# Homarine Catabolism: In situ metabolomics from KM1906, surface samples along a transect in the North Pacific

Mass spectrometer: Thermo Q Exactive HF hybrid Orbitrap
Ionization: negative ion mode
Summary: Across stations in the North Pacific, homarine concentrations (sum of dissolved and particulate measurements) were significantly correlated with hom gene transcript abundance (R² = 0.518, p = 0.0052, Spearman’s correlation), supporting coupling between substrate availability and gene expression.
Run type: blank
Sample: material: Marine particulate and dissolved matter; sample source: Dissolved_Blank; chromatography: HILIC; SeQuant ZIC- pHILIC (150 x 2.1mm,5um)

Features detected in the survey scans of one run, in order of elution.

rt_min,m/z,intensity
2.00,154.063,1.0e5
2.00,80.011,8.8e4
2.00,248.072,7.7e4
2.00,249.970,6.2e4
2.02,155.071,3.3e5
2.02,144.044,1.1e5
2.04,184.991,1.1e5
2.04,101.023,8.1e4
2.04,206.163,7.9e4
2.05,242.049,3.2e5
2.05,450.950,2.7e5
2.05,199.061,1.6e5
2.05,260.982,1.1e5
2.07,85.028,2.8e5
2.07,220.989,1.5e5
2.07,173.081,7.3e4
2.07,123.968,5.8e4
2.08,399.021,3.5e5
2.08,120.056,3.1e5
2.08,145.051,3.0e5
2.08,150.058,2.9e5
2.08,163.062,1.9e5
2.08,111.055,1.7e5
2.08,136.051,1.7e5
2.08,65.997,1.6e5
2.08,68.013,1.6e5
2.08,239.000,1.6e5
2.08,134.035,1.5e5
2.08,155.988,1.4e5
2.08,150.066,1.3e5
2.08,457.075,1.1e5
2.08,139.112,1.0e5
2.08,155.034,6.7e4
2.10,421.003,3.3e5
2.10,141.091,3.2e5
2.10,154.087,2.0e5
2.10,166.014,2.0e5
2.10,227.098,1.2e5
2.10,181.086,8.1e4
2.10,123.900,7.4e4
2.11,137.023,1.4e5
2.11,99.044,9.2e4
2.11,261.150,6.9e4
2.13,138.019,3.4e5
2.13,79.956,9.1e4
2.13,153.091,8.4e4
2.13,100.039,7.9e4
2.13,61.036,6.5e4
2.14,239.140,1.7e5
2.14,227.101,1.3e5
2.14,135.035,6.6e4
2.17,149.060,3.1e5
2.17,198.023,2.2e5
2.17,152.034,1.7e5
2.17,151.092,1.6e5
2.17,98.955,1.3e5
2.17,284.268,9.2e4
2.17,206.163,8.8e4
2.19,82.040,2.6e5
2.19,222.056,1.4e5
2.19,189.113,1.2e5
2.19,99.019,7.7e4
2.20,120.044,2.3e5
2.20,226.010,1.8e5
2.20,358.957,1.6e5
2.22,61.001,3.3e5
2.22,131.070,3.2e5
2.22,204.066,3.2e5
2.22,169.066,1.4e5
2.22,135.970,1.2e5
2.22,198.150,9.9e4
2.22,123.924,5.8e4
2.23,269.942,2.6e5
2.23,144.045,2.6e5
2.23,166.080,2.5e5
2.23,199.097,2.5e5
2.23,247.081,2.3e5
2.23,224.035,2.2e5
2.23,214.145,2.1e5
2.23,187.061,1.8e5
2.23,163.039,1.7e5
2.23,201.076,1.6e5
2.23,142.099,1.6e5
2.23,192.030,1.5e5
2.23,183.066,1.3e5
2.23,237.067,1.3e5
2.23,203.092,1.3e5
2.23,148.040,9.2e4
2.23,177.055,8.4e4
2.23,139.076,8.1e4
2.23,94.931,7.9e4
2.23,138.066,6.5e4
2.25,188.035,3.5e5
2.25,152.038,3.4e5
2.25,201.113,3.0e5
2.25,214.018,2.5e5
2.25,189.019,2.2e5
2.25,125.060,1.8e5
2.25,128.083,1.6e5
2.25,197.154,1.6e5
